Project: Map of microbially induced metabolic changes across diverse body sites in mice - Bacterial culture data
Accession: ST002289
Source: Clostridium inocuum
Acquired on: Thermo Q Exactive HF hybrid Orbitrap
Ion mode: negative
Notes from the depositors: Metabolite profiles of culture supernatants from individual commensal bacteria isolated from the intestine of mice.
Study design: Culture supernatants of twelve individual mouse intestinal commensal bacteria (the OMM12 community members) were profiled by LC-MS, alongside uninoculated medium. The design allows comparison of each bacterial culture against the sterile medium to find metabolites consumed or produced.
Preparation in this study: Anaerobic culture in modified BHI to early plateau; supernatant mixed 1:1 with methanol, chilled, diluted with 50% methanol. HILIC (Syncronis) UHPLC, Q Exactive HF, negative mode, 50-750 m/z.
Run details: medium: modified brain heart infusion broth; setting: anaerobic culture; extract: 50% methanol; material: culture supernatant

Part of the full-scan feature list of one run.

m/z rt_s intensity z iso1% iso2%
559.234 513 3.7e4 1 23 -
238.993 513 3.1e4 - - -
258.108 513 2.9e4 - - -
549.277 513 2.7e4 1 23 -
165.018 513 2.1e4 - - -
543.687 513 2.0e4 2 38 -
290.098 513 2.0e4 - - -
135.894 513 1.7e4 - - -
430.229 513 9.9e3 - - -
352.099 513 9.6e3 - - -
236.022 514 1.4e4 - - -
147.029 514 1.2e4 - - -
196.901 514 1.1e4 - - -
331.124 514 1.0e4 - - -
673.266 514 9.1e4 - - -
575.229 514 7.0e4 - - -
359.228 514 6.7e4 1 19 -
253.986 514 6.5e4 - - -
222.048 514 4.8e4 - - -
423.161 514 3.7e4 2 29 -
371.155 514 3.5e4 - - -
155.058 514 3.4e4 - - -
191.986 514 2.9e4 - - -
93.045 514 2.8e4 - - -
415.229 514 2.6e4 - - -
209.997 514 2.5e4 - - -
309.004 514 2.3e4 - - -
420.233 514 2.3e4 - - -
215.066 514 1.4e4 - - -
110.072 514 1.3e4 - - -
276.137 515 6.3e4 - - -
257.064 515 3.6e4 - - -
369.196 515 2.4e4 - - -
333.140 515 2.2e4 - - -
373.219 515 2.0e4 - - -
261.071 515 1.9e4 - - -
159.938 515 1.9e4 - - -
174.933 515 1.7e4 - - -
474.182 515 1.3e4 - - -
451.229 515 1.1e4 - - -
374.130 516 5.7e4 - - -
203.928 516 5.3e4 1 12 -
114.949 516 4.0e4 - - -
344.090 516 3.6e4 - - -
200.933 516 2.2e4 - - -
100.914 516 1.7e4 - - -
84.938 516 1.5e4 - - -
400.229 516 1.5e4 - - -
580.200 516 1.2e4 - - -
83.930 516 1.1e4 - - -
308.160 517 3.1e4 - - -
341.218 517 1.7e4 - - -
502.249 517 1.6e4 - - -
267.010 517 1.1e4 - - -
425.213 517 1.0e4 - - -
297.020 517 9.5e3 - - -
301.187 517 8.6e4 - - -
488.197 517 7.5e4 - - -
386.239 517 7.3e4 - - -
372.223 517 5.6e4 1 12 -
306.093 517 4.9e4 - - -
333.058 517 4.2e4 - - -
228.020 517 3.8e4 - - -
359.192 517 3.3e4 - - -
161.045 517 2.7e4 - - -
291.027 517 2.5e4 - - -
340.161 517 2.2e4 - - -
416.249 517 2.1e4 - - -
301.040 517 2.0e4 - - -
168.066 517 2.0e4 - - -
335.156 517 1.9e4 - - -
147.066 517 1.7e4 - - -
207.050 517 1.4e4 - - -
412.255 517 1.4e4 - - -
133.050 517 1.3e4 - - -
458.260 517 1.2e4 - - -
157.011 517 1.1e4 - - -
401.213 517 1.1e4 - - -
307.150 518 6.7e4 - - -
373.207 518 3.4e4 1 21 -
406.217 518 3.3e4 - - -
317.145 518 3.2e4 - - -
462.182 518 3.0e4 1 21 -
310.151 518 2.8e4 - - -
84.009 518 2.5e4 - - -
404.140 518 2.3e4 - - -
224.067 518 1.9e4 - - -
217.118 518 1.9e4 - - -
389.130 518 1.8e4 - - -
402.234 518 1.6e4 - - -
270.156 518 1.4e4 - - -
115.020 518 1.3e4 - - -
181.071 518 1.1e4 - - -
502.232 518 9.6e3 - - -
145.931 519 6.3e4 - - -
322.043 519 6.2e4 - - -
529.698 519 1.3e4 - - -
171.040 519 1.1e4 - - -
444.244 519 1.0e4 - - -
313.187 520 4.4e4 1 13 -
274.151 520 4.1e4 - - -
172.946 520 3.4e4 1 9 -
259.021 520 3.1e4 - - -
175.957 520 2.0e4 - - -
183.933 520 2.0e4 - - -
119.924 520 1.9e4 - - -
446.260 520 1.5e4 - - -
358.208 520 1.3e4 - - -
268.104 520 4.1e4 - - -
160.841 520 4.0e4 - - -
162.838 520 3.9e4 - - -
211.083 520 3.8e4 - - -
132.867 520 3.7e4 - - -
316.059 520 3.7e4 - - -
102.948 520 3.0e4 - - -
283.103 520 3.0e4 - - -
126.880 520 2.9e4 - - -
134.864 520 2.0e4 - - -
134.865 520 1.8e4 - - -
300.047 520 1.7e4 - - -
260.087 520 1.6e4 - - -
549.214 520 1.5e4 - - -
115.897 520 1.4e4 - - -
169.952 520 1.4e4 - - -
318.129 520 1.3e4 - - -
312.130 520 1.2e4 - - -
443.629 520 1.1e4 2 53 -
455.260 520 1.0e4 - - -
287.171 520 1.0e4 - - -
282.119 521 9.2e4 - - -
239.015 521 9.1e4 - - -
375.114 521 8.1e4 - - -
260.135 521 6.4e4 - - -
362.049 521 5.0e4 1 10 -
469.276 521 4.8e4 1 26 -
96.969 521 2.4e4 - - -
260.124 521 2.3e4 - - -
303.166 521 1.6e4 - - -
202.957 521 1.2e4 - - -
317.181 521 1.0e4 - - -
117.919 522 7.4e4 - - -
129.936 522 5.8e4 - - -
114.988 522 3.7e4 - - -
128.928 522 3.1e4 - - -
259.140 522 3.0e4 - - -
226.965 522 2.9e4 - - -
97.931 522 2.4e4 - - -
174.925 522 1.9e4 1 15 -
160.935 522 1.6e4 - - -
487.208 522 1.5e4 - - -
189.920 522 1.4e4 - - -
177.902 522 1.3e4 - - -
102.988 522 1.2e4 - - -
147.946 522 9.9e3 - - -
142.928 523 7.4e4 - - -
146.921 523 3.7e4 - - -
163.897 523 1.8e4 - - -
157.967 523 1.7e4 - - -
302.145 523 1.7e4 - - -
157.900 523 1.7e4 - - -
217.118 523 1.6e4 - - -
119.907 523 1.1e4 - - -
275.135 523 1.0e4 - - -
257.113 523 9.7e3 - - -
274.139 523 5.6e4 - - -
100.952 523 2.0e4 - - -
361.171 523 1.4e4 - - -
345.176 523 1.4e4 - - -
301.161 524 7.8e4 - - -
273.155 524 4.9e4 - - -
331.161 524 4.2e4 - - -
492.292 524 1.2e4 - - -
621.198 525 2.1e4 - - -
210.949 525 1.4e4 - - -
228.063 525 1.1e4 - - -
132.867 526 9.4e4 - - -
229.936 526 7.2e4 - - -
134.864 526 5.2e4 - - -
226.829 526 5.2e4 - - -
243.930 526 4.1e4 - - -
347.155 526 4.0e4 - - -
296.819 526 3.5e4 - - -
188.941 526 3.1e4 - - -
292.922 526 2.9e4 - - -
203.103 526 2.1e4 - - -
136.862 526 2.1e4 - - -
185.946 526 1.9e4 - - -
395.239 526 1.6e4 - - -
390.868 526 1.6e4 - - -
180.930 526 1.5e4 - - -
84.009 526 1.4e4 - - -
362.874 526 1.3e4 - - -
186.933 526 1.3e4 - - -
382.074 526 1.2e4 - - -
157.930 526 1.2e4 - - -
186.964 526 1.1e4 - - -
333.998 526 1.1e4 - - -
224.881 526 1.1e4 - - -
227.936 526 9.7e3 - - -
194.899 526 7.4e4 - - -
